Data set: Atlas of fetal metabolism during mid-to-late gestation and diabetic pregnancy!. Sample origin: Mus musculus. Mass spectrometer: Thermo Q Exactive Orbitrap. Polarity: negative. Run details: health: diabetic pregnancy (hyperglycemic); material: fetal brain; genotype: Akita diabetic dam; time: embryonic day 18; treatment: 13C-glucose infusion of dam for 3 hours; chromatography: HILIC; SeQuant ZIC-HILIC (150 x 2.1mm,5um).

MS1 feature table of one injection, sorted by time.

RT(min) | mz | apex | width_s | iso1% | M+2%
5.43 | 182.9565 | 6.4e4 | 110 | - | -
5.43 | 632.1515 | 6.0e4 | 31 | - | -
5.43 | 393.1161 | 4.9e4 | 28 | - | -
5.43 | 629.0946 | 4.5e4 | 18 | - | -
5.43 | 236.9927 | 4.2e4 | 34 | - | -
5.43 | 102.0368 | 3.3e4 | 311 | - | -
5.43 | 254.9947 | 3.2e4 | 34 | - | -
5.43 | 442.1224 | 3.1e4 | 24 | - | -
5.43 | 843.1352 | 3.0e4 | 18 | - | -
5.43 | 502.0590 | 2.8e4 | 15 | - | -
5.43 | 637.0790 | 2.5e4 | 15 | - | -
5.43 | 581.0325 | 2.5e4 | 18 | - | -
5.43 | 249.1490 | 2.2e4 | 91 | - | -
5.43 | 167.0526 | 2.0e4 | 122 | - | -
5.43 | 324.9924 | 2.0e4 | 34 | - | -
5.43 | 186.1126 | 1.9e4 | 78 | - | -
5.43 | 193.0357 | 1.7e4 | 43 | - | -
5.48 | 146.0809 | 1.5e5 | 28 | - | -
5.48 | 182.9548 | 7.6e4 | 144 | - | -
5.48 | 443.0459 | 5.9e4 | 24 | - | -
5.48 | 388.0806 | 5.3e4 | 37 | - | -
5.48 | 429.0492 | 5.0e4 | 24 | - | -
5.48 | 413.0458 | 3.9e4 | 31 | - | -
5.48 | 373.1007 | 3.5e4 | 22 | - | -
5.48 | 398.0535 | 3.4e4 | 18 | - | -
5.48 | 210.0798 | 2.1e4 | 22 | - | -
5.48 | 391.0900 | 1.9e4 | 15 | - | -
5.48 | 264.0597 | 1.8e4 | 22 | - | -
5.48 | 286.9911 | 1.7e4 | 21 | - | -
5.53 | 99.0071 | 1.8e5 | 18 | - | -
5.53 | 171.0651 | 1.2e5 | 34 | 11 | -
5.53 | 391.0323 | 1.1e5 | 19 | - | -
5.53 | 191.0871 | 9.8e4 | 44 | - | -
5.53 | 420.1270 | 8.4e4 | 37 | - | -
5.53 | 116.1026 | 6.7e4 | 31 | - | -
5.53 | 199.0503 | 6.4e4 | 31 | - | -
5.53 | 199.0761 | 6.0e4 | 25 | - | -
5.53 | 129.0129 | 3.8e4 | 25 | - | -
5.53 | 390.0359 | 2.8e4 | 15 | - | -
5.53 | 217.0151 | 2.7e4 | 31 | - | -
5.53 | 105.9346 | 2.3e4 | 109 | - | -
5.53 | 402.9699 | 2.1e4 | 19 | - | -
5.53 | 80.0104 | 1.2e4 | 16 | - | -
5.53 | 158.0811 | 1.2e4 | 28 | - | -
5.59 | 199.0475 | 1.4e5 | 34 | - | -
5.59 | 236.0592 | 1.0e5 | 28 | - | -
5.59 | 277.0243 | 6.6e4 | 25 | - | -
5.59 | 199.0548 | 3.8e4 | 16 | - | -
5.59 | 295.9946 | 3.3e4 | 44 | - | -
5.59 | 116.0738 | 3.2e4 | 25 | - | -
5.59 | 261.0056 | 3.0e4 | 31 | - | -
5.59 | 436.1042 | 2.9e4 | 15 | - | -
5.59 | 450.9469 | 2.8e4 | 38 | - | -
5.59 | 369.0602 | 2.7e4 | 43 | - | -
5.59 | 359.0749 | 2.6e4 | 19 | - | -
5.59 | 116.0868 | 2.5e4 | 16 | - | -
5.59 | 116.0779 | 2.2e4 | 16 | - | -
5.59 | 129.9989 | 1.7e4 | 28 | - | -
5.64 | 293.9967 | 1.6e5 | 44 | - | -
5.64 | 433.1219 | 1.5e5 | 22 | 18 | -
5.64 | 435.0883 | 7.5e4 | 25 | - | -
5.64 | 191.0457 | 4.7e4 | 19 | - | -
5.64 | 187.0963 | 4.2e4 | 41 | - | -
5.64 | 129.0231 | 3.8e4 | 47 | - | -
5.64 | 411.0302 | 3.8e4 | 40 | - | -
5.64 | 129.0130 | 3.7e4 | 47 | - | -
5.64 | 465.0877 | 3.4e4 | 22 | - | -
5.64 | 395.0348 | 3.1e4 | 28 | - | -
5.64 | 412.1089 | 2.7e4 | 44 | - | -
5.64 | 517.1425 | 2.1e4 | 16 | - | -
5.64 | 127.0751 | 2.0e4 | 50 | - | -
5.64 | 182.9461 | 1.8e4 | 43 | - | -
5.64 | 160.0239 | 1.3e4 | 19 | - | -
5.69 | 152.9945 | 2.3e5 | 25 | - | -
5.69 | 150.0408 | 4.9e4 | 25 | - | -
5.69 | 376.1175 | 4.8e4 | 29 | - | -
5.69 | 250.0716 | 4.0e4 | 25 | - | -
5.69 | 265.0437 | 3.9e4 | 32 | - | -
5.69 | 116.0567 | 3.1e4 | 25 | - | -
5.69 | 171.0401 | 2.7e4 | 75 | - | -
5.69 | 116.0529 | 2.6e4 | 22 | - | -
5.69 | 190.9822 | 2.6e4 | 31 | - | -
5.69 | 402.1067 | 2.5e4 | 47 | - | -
5.69 | 159.0287 | 2.5e4 | 28 | - | -
5.69 | 379.1004 | 1.8e4 | 22 | - | -
5.69 | 81.0444 | 1.7e4 | 16 | - | -
5.69 | 151.0388 | 1.5e4 | 25 | - | -
5.69 | 230.9856 | 1.4e4 | 22 | - | -
5.75 | 343.0524 | 2.3e5 | 25 | 15 | -
5.75 | 317.0984 | 1.0e5 | 25 | - | -
5.75 | 191.0259 | 6.7e4 | 44 | - | -
5.75 | 143.0449 | 6.0e4 | 29 | - | -
5.75 | 150.9757 | 4.2e4 | 29 | - | -
5.75 | 213.0007 | 3.9e4 | 31 | - | -
5.75 | 395.0948 | 3.7e4 | 19 | - | -
5.75 | 125.0342 | 2.5e4 | 31 | - | -
5.75 | 129.0220 | 2.4e4 | 53 | - | -
5.75 | 216.0983 | 2.1e4 | 22 | - | -
5.75 | 170.0812 | 2.0e4 | 103 | - | -
5.75 | 423.0890 | 1.9e4 | 16 | - | -
5.75 | 417.0775 | 1.9e4 | 13 | - | -
5.75 | 454.1493 | 1.8e4 | 16 | - | -
5.75 | 114.9567 | 1.5e4 | 60 | - | -
5.80 | 165.0756 | 1.2e5 | 26 | - | -
5.80 | 233.0772 | 1.1e5 | 29 | - | -
5.80 | 191.0904 | 9.1e4 | 41 | - | -
5.80 | 129.0571 | 4.8e4 | 60 | - | -
5.80 | 303.0590 | 4.5e4 | 22 | - | -
5.80 | 362.1133 | 4.1e4 | 25 | - | -
5.80 | 298.9130 | 2.8e4 | 22 | - | -
5.80 | 192.0870 | 2.7e4 | 19 | - | -
5.80 | 384.0967 | 2.5e4 | 22 | - | -
5.80 | 361.0631 | 2.4e4 | 25 | - | -
5.80 | 455.0962 | 2.3e4 | 19 | - | -
5.80 | 433.1932 | 2.3e4 | 25 | - | -
5.80 | 377.1412 | 2.1e4 | 22 | - | -
5.80 | 308.0985 | 1.7e4 | 32 | - | -
5.85 | 365.0353 | 1.1e5 | 69 | - | -
5.85 | 784.1487 | 9.1e4 | 26 | 33 | -
5.85 | 214.0211 | 3.6e4 | 25 | - | -
5.85 | 391.5707 | 3.4e4 | 23 | - | -
5.85 | 345.0220 | 2.5e4 | 19 | - | -
5.85 | 312.0402 | 2.4e4 | 16 | - | -
5.85 | 151.0450 | 2.2e4 | 19 | - | -
5.85 | 166.1102 | 2.2e4 | 75 | - | -
5.85 | 151.0313 | 2.2e4 | 22 | - | -
5.85 | 389.1569 | 2.2e4 | 16 | - | -
5.85 | 137.0263 | 2.0e4 | 72 | - | -
5.85 | 151.0301 | 1.9e4 | 22 | - | -
5.85 | 210.9853 | 1.9e4 | 19 | - | -
5.85 | 172.0454 | 1.8e4 | 19 | - | -
5.85 | 166.0605 | 1.6e4 | 60 | - | -
5.85 | 240.1428 | 1.5e4 | 31 | - | -
5.90 | 168.0767 | 1.3e5 | 25 | - | -
5.90 | 122.9744 | 7.3e4 | 75 | - | -
5.90 | 184.0603 | 7.1e4 | 188 | - | -
5.90 | 190.9470 | 6.7e4 | 19 | - | -
5.90 | 258.9204 | 6.4e4 | 50 | - | -
5.90 | 175.0715 | 5.3e4 | 25 | - | -
5.90 | 402.0925 | 4.4e4 | 16 | - | -
5.90 | 152.0219 | 4.4e4 | 32 | - | -
5.90 | 302.1352 | 4.2e4 | 29 | - | -
5.90 | 171.0765 | 4.2e4 | 32 | - | -
5.90 | 114.0581 | 3.8e4 | 25 | - | -
5.90 | 201.0759 | 3.2e4 | 135 | - | -
5.90 | 151.0739 | 3.1e4 | 32 | - | -
5.90 | 330.0506 | 2.8e4 | 23 | - | -
5.90 | 400.0904 | 2.7e4 | 25 | - | -
5.90 | 134.9718 | 2.3e4 | 25 | - | -
5.90 | 151.0051 | 1.9e4 | 12 | - | -
5.95 | 232.0642 | 1.5e5 | 28 | - | -
5.95 | 105.0180 | 1.3e5 | 25 | - | -
5.95 | 187.1077 | 1.2e5 | 22 | - | -
5.95 | 370.0442 | 7.6e4 | 25 | - | -
5.95 | 225.0545 | 6.6e4 | 47 | - | -
5.95 | 117.0648 | 5.5e4 | 25 | - | -
5.95 | 154.9460 | 4.4e4 | 57 | - | -
5.95 | 140.9850 | 4.4e4 | 47 | - | -
5.95 | 177.0396 | 4.3e4 | 25 | - | -
5.95 | 317.1112 | 3.2e4 | 19 | - | -
5.95 | 215.0554 | 2.6e4 | 69 | - | -
5.95 | 361.1243 | 2.5e4 | 31 | - | -
5.95 | 215.0919 | 2.4e4 | 54 | - | -
5.95 | 424.0909 | 2.3e4 | 16 | - | -
5.95 | 394.0744 | 2.3e4 | 13 | - | -
5.95 | 341.0719 | 1.7e4 | 19 | - | -
5.95 | 197.9568 | 1.7e4 | 25 | - | -
5.95 | 308.0123 | 1.6e4 | 19 | - | -
5.95 | 138.9861 | 1.6e4 | 35 | - | -
5.95 | 257.9242 | 1.4e4 | 25 | - | -
6.01 | 154.0860 | 1.5e5 | 38 | - | -
6.01 | 222.0433 | 1.0e5 | 22 | - | -
6.01 | 254.0333 | 1.0e5 | 19 | - | -
6.01 | 114.0223 | 9.4e4 | 28 | - | -
6.01 | 182.8989 | 9.0e4 | 19 | - | -
6.01 | 236.0042 | 7.8e4 | 51 | - | -
6.01 | 114.0877 | 7.5e4 | 25 | - | -
6.01 | 352.0337 | 7.3e4 | 31 | - | -
6.01 | 242.0404 | 7.1e4 | 28 | - | -
6.01 | 212.0224 | 7.0e4 | 19 | - | -
6.01 | 182.9958 | 7.0e4 | 41 | - | -
6.01 | 160.0061 | 6.6e4 | 41 | - | -
6.01 | 371.9738 | 6.5e4 | 44 | - | -
6.01 | 413.1356 | 6.3e4 | 25 | - | -
6.01 | 336.8979 | 6.0e4 | 28 | - | -
6.01 | 178.0168 | 5.6e4 | 32 | - | -
6.01 | 205.0817 | 5.3e4 | 22 | - | -
6.01 | 390.9808 | 5.1e4 | 32 | - | -
6.01 | 364.9842 | 4.8e4 | 41 | - | -
6.01 | 429.1505 | 4.8e4 | 44 | - | -
6.01 | 232.9239 | 4.4e4 | 28 | - | -
6.01 | 138.0216 | 4.3e4 | 13 | - | -
6.01 | 406.9015 | 3.9e4 | 25 | - | -
6.01 | 432.0084 | 3.7e4 | 13 | - | -
6.01 | 414.0704 | 3.3e4 | 16 | - | -
6.01 | 347.0250 | 3.2e4 | 47 | - | -
6.01 | 306.0831 | 3.2e4 | 13 | - | -
6.01 | 362.9688 | 2.9e4 | 28 | - | -
6.01 | 189.0755 | 2.8e4 | 81 | - | -
6.01 | 351.9824 | 2.8e4 | 19 | - | -
6.01 | 128.0089 | 2.6e4 | 22 | - | -
6.01 | 115.0517 | 2.5e4 | 16 | - | -
6.01 | 333.9722 | 2.4e4 | 16 | - | -
6.01 | 313.0037 | 2.3e4 | 44 | - | -
6.01 | 276.0540 | 2.2e4 | 16 | - | -
6.01 | 196.0276 | 2.0e4 | 22 | - | -
6.01 | 118.0681 | 2.0e4 | 13 | - | -
6.01 | 114.0710 | 2.0e4 | 19 | - | -
6.01 | 411.0889 | 2.0e4 | 16 | - | -
6.01 | 329.1237 | 1.9e4 | 34 | - | -
6.01 | 374.9666 | 1.9e4 | 29 | - | -
6.01 | 227.0918 | 1.7e4 | 35 | - | -
6.01 | 250.9860 | 1.6e4 | 38 | - | -
6.01 | 310.1291 | 1.4e4 | 32 | - | -
6.06 | 354.0824 | 1.9e5 | 22 | 15 | -
6.06 | 270.0649 | 1.8e5 | 22 | 12 | -
6.06 | 361.1399 | 1.6e5 | 13 | - | -
6.06 | 131.0449 | 1.5e5 | 19 | - | -
6.06 | 399.0959 | 1.3e5 | 19 | - | -
6.06 | 226.0383 | 1.3e5 | 19 | - | -
6.06 | 88.0390 | 1.3e5 | 25 | - | -
6.06 | 594.2091 | 9.4e4 | 19 | - | -
6.06 | 405.1036 | 9.3e4 | 19 | 22 | -
6.06 | 282.0839 | 8.5e4 | 25 | - | -
6.06 | 586.1779 | 7.2e4 | 13 | - | -
6.06 | 114.0414 | 7.0e4 | 22 | - | -
6.06 | 216.0867 | 6.6e4 | 22 | - | -
6.06 | 333.0116 | 6.3e4 | 19 | - | -
6.06 | 332.1347 | 6.1e4 | 16 | - | -
6.06 | 371.1089 | 5.2e4 | 22 | - | -
6.06 | 190.9905 | 5.1e4 | 47 | - | -
6.06 | 218.0216 | 4.7e4 | 28 | - | -
6.06 | 145.0606 | 4.4e4 | 28 | - | -
6.06 | 305.0622 | 4.3e4 | 16 | - | -
6.06 | 312.1195 | 4.0e4 | 13 | - | -
6.06 | 392.0581 | 3.9e4 | 16 | - | -
6.06 | 114.0690 | 3.8e4 | 25 | - | -
6.06 | 217.1184 | 3.8e4 | 19 | - | -
6.06 | 166.0168 | 3.6e4 | 19 | - | -
6.06 | 255.0344 | 3.2e4 | 19 | - | -
6.06 | 129.0020 | 3.0e4 | 91 | - | -
6.06 | 235.9529 | 2.9e4 | 19 | - | -
6.06 | 253.0308 | 2.8e4 | 54 | - | -
6.06 | 311.1148 | 2.7e4 | 13 | - | -
6.06 | 246.1090 | 2.7e4 | 19 | - | -
6.06 | 174.9536 | 2.5e4 | 44 | - | -
6.06 | 401.1557 | 2.4e4 | 13 | - | -
6.06 | 178.0535 | 2.3e4 | 13 | - | -
6.06 | 244.1184 | 2.1e4 | 44 | - | -
6.06 | 118.0214 | 2.0e4 | 41 | - | -
6.06 | 174.0763 | 1.8e4 | 35 | - | -
6.11 | 194.9049 | 1.5e5 | 19 | - | -
6.11 | 252.1084 | 1.5e5 | 19 | - | -
6.11 | 141.0656 | 1.2e5 | 25 | - | -
6.11 | 116.9272 | 1.1e5 | 19 | - | -
6.11 | 229.0474 | 8.7e4 | 22 | - | -
6.11 | 163.0389 | 4.4e4 | 22 | - | -
6.11 | 114.0184 | 4.1e4 | 31 | - | -
6.11 | 287.0623 | 3.3e4 | 13 | - | -
6.11 | 324.0566 | 3.0e4 | 31 | - | -
6.11 | 144.0653 | 2.8e4 | 63 | - | -
6.11 | 421.0771 | 2.7e4 | 16 | - | -
6.11 | 116.0162 | 2.6e4 | 44 | - | -
6.11 | 236.0235 | 2.5e4 | 19 | - | -
6.11 | 240.0539 | 2.0e4 | 32 | - | -
6.11 | 180.0762 | 1.8e4 | 13 | - | -
6.11 | 210.0797 | 1.4e4 | 35 | - | -
6.17 | 132.0289 | 2.1e5 | 34 | - | -
6.17 | 295.0836 | 1.9e5 | 19 | - | -
6.17 | 308.9946 | 1.3e5 | 22 | - | -
6.17 | 239.0030 | 1.2e5 | 22 | - | -
6.17 | 334.9909 | 1.2e5 | 22 | 15 | -
6.17 | 522.2443 | 1.1e5 | 16 | 23 | -
6.17 | 369.0979 | 1.0e5 | 19 | - | -
6.17 | 135.0111 | 9.7e4 | 31 | - | -
6.17 | 544.2266 | 9.2e4 | 16 | - | -
6.17 | 316.9802 | 8.9e4 | 19 | - | -
6.17 | 135.0443 | 7.9e4 | 19 | - | -
6.17 | 180.0015 | 7.4e4 | 25 | - | -
6.17 | 159.0763 | 6.4e4 | 22 | - | -
6.17 | 348.0864 | 6.2e4 | 22 | - | -
6.17 | 135.0222 | 5.7e4 | 25 | - | -
6.17 | 167.0122 | 5.7e4 | 35 | - | -
6.17 | 520.2649 | 4.8e4 | 13 | - | -
6.17 | 180.0907 | 4.8e4 | 22 | - | -
6.17 | 283.0679 | 4.5e4 | 22 | - | -
6.17 | 135.0330 | 4.2e4 | 22 | - | -
6.17 | 294.0875 | 4.1e4 | 13 | - | -
6.17 | 333.9947 | 3.4e4 | 22 | - | -
6.17 | 238.0065 | 3.1e4 | 22 | - | -
6.17 | 120.0653 | 3.0e4 | 19 | - | -
6.17 | 220.0819 | 2.9e4 | 53 | - | -
6.17 | 378.1035 | 2.8e4 | 22 | - | -
6.17 | 180.0723 | 2.6e4 | 25 | - | -
6.17 | 542.2472 | 2.6e4 | 13 | - | -
6.17 | 232.0931 | 2.2e4 | 28 | - | -
6.17 | 162.0395 | 2.1e4 | 38 | - | -
6.17 | 356.1193 | 2.1e4 | 13 | - | -
6.17 | 135.0201 | 1.9e4 | 25 | - | -
6.17 | 184.9685 | 1.6e4 | 28 | - | -
6.22 | 138.0386 | 2.0e5 | 22 | - | -
6.22 | 309.0459 | 1.2e5 | 25 | - | -
6.22 | 182.8967 | 1.2e5 | 57 | - | -
6.22 | 363.1532 | 8.4e4 | 22 | - | -
6.22 | 339.1917 | 7.6e4 | 19 | - | -
6.22 | 326.0722 | 6.7e4 | 31 | - | -
6.22 | 552.2584 | 4.2e4 | 19 | - | -
6.22 | 184.8930 | 3.9e4 | 248 | - | -
6.22 | 502.2761 | 3.6e4 | 12 | - | -
6.22 | 94.9546 | 3.4e4 | 91 | - | -
6.22 | 338.0031 | 3.4e4 | 13 | - | -
6.22 | 331.0700 | 3.1e4 | 19 | - | -
6.22 | 361.1738 | 2.6e4 | 16 | - | -
6.22 | 330.0662 | 2.3e4 | 12 | - | -
6.22 | 304.0800 | 2.2e4 | 16 | - | -
6.22 | 390.1417 | 2.0e4 | 25 | - | -
6.22 | 175.0602 | 1.9e4 | 35 | - | -
6.22 | 241.0936 | 1.8e4 | 16 | - | -
6.22 | 204.0870 | 1.8e4 | 19 | - | -
6.22 | 158.1256 | 1.8e4 | 113 | - | -
6.22 | 243.0867 | 1.6e4 | 28 | - | -
6.27 | 158.1174 | 1.0e5 | 22 | - | -
6.27 | 135.0127 | 8.2e4 | 28 | - | -
6.27 | 99.0438 | 7.6e4 | 22 | - | -
6.27 | 135.0233 | 6.9e4 | 31 | - | -
6.27 | 252.0654 | 6.8e4 | 28 | - | -
6.27 | 356.0650 | 5.5e4 | 16 | - | -
6.27 | 159.0398 | 5.5e4 | 19 | - | -
6.27 | 135.0244 | 5.4e4 | 28 | - | -
6.27 | 290.0877 | 4.3e4 | 22 | - | -
6.27 | 262.1293 | 4.0e4 | 16 | - | -
6.27 | 203.1030 | 3.4e4 | 22 | - | -
6.27 | 339.1097 | 3.3e4 | 16 | - | -
6.27 | 144.1017 | 2.8e4 | 19 | - | -
6.27 | 236.0769 | 2.7e4 | 22 | - | -
6.27 | 383.2029 | 2.2e4 | 12 | - | -
6.27 | 178.1076 | 2.1e4 | 12 | - | -
6.27 | 166.0650 | 1.5e4 | 59 | - | -
6.32 | 220.1183 | 1.8e5 | 22 | - | -
6.32 | 360.1297 | 1.1e5 | 19 | - | -
6.32 | 73.0281 | 1.0e5 | 31 | - | -
6.32 | 135.0462 | 9.8e4 | 28 | - | -
6.32 | 115.0022 | 7.3e4 | 16 | - | -
6.32 | 245.1136 | 7.1e4 | 35 | - | -
6.32 | 141.0156 | 6.9e4 | 25 | - | -
6.32 | 365.1194 | 6.7e4 | 19 | - | -
6.32 | 345.1031 | 5.9e4 | 31 | - | -
6.32 | 211.0386 | 5.2e4 | 28 | - | -
6.32 | 347.1092 | 4.6e4 | 16 | - | -
6.32 | 185.0058 | 4.5e4 | 25 | - | -
6.32 | 184.9669 | 4.4e4 | 31 | - | -
6.32 | 327.1588 | 4.3e4 | 25 | - | -
6.32 | 160.0966 | 3.6e4 | 22 | - | -
6.32 | 347.0577 | 3.1e4 | 16 | - | -
6.32 | 206.1022 | 3.0e4 | 16 | - | -
6.32 | 342.1188 | 2.8e4 | 19 | - | -
6.32 | 135.0069 | 2.7e4 | 28 | - | -
6.32 | 362.1021 | 2.6e4 | 19 | - | -
6.32 | 175.0238 | 2.4e4 | 22 | - | -
6.32 | 129.0372 | 2.1e4 | 31 | - | -
6.32 | 193.0345 | 1.9e4 | 13 | - | -
6.37 | 383.1129 | 1.1e5 | 16 | 18 | -
6.37 | 135.0696 | 8.4e4 | 31 | - | -
6.37 | 353.1559 | 7.3e4 | 13 | - | -
6.37 | 349.1609 | 3.2e4 | 13 | - | -
6.37 | 479.0779 | 2.9e4 | 13 | - | -
6.37 | 195.0740 | 2.4e4 | 16 | - | -
6.37 | 319.1060 | 2.3e4 | 13 | - | -
6.37 | 282.0334 | 2.0e4 | 13 | - | -
6.37 | 417.1875 | 1.8e4 | 13 | - | -
6.37 | 182.9807 | 1.8e4 | 25 | - | -
6.37 | 186.1128 | 1.8e4 | 28 | - | -
6.37 | 345.0668 | 1.4e4 | 22 | - | -
6.43 | 367.1044 | 1.5e5 | 19 | 29 | 27
6.43 | 103.0023 | 1.4e5 | 25 | - | -
6.43 | 283.0295 | 8.7e4 | 22 | - | -
6.43 | 322.0818 | 7.6e4 | 22 | - | -
6.43 | 361.0064 | 7.5e4 | 25 | 25 | -
6.43 | 355.0513 | 7.1e4 | 19 | - | -
6.43 | 242.0511 | 5.2e4 | 19 | - | -
6.43 | 318.1028 | 4.9e4 | 19 | - | -
6.43 | 366.1082 | 3.7e4 | 13 | - | -
6.43 | 353.0720 | 3.7e4 | 16 | - | -
6.43 | 326.0882 | 3.4e4 | 16 | - | -
6.43 | 321.1128 | 3.4e4 | 16 | - | -
6.43 | 94.9916 | 3.1e4 | 54 | - | -
6.43 | 343.0876 | 3.0e4 | 13 | - | -
6.43 | 182.0652 | 2.9e4 | 22 | - | -
6.43 | 185.0752 | 2.8e4 | 19 | - | -
6.43 | 329.0985 | 2.5e4 | 16 | - | -
6.43 | 173.0810 | 2.3e4 | 35 | - | -
6.43 | 287.1055 | 2.3e4 | 13 | - | -
6.43 | 166.0763 | 2.2e4 | 25 | - | -
6.43 | 360.0102 | 2.0e4 | 16 | - | -
6.43 | 238.0498 | 2.0e4 | 25 | - | -
6.43 | 114.0265 | 2.0e4 | 13 | - | -
6.43 | 370.0997 | 2.0e4 | 22 | - | -
6.43 | 253.0924 | 1.9e4 | 16 | - | -
6.43 | 284.1251 | 1.7e4 | 19 | - | -
6.43 | 129.9990 | 1.5e4 | 19 | - | -
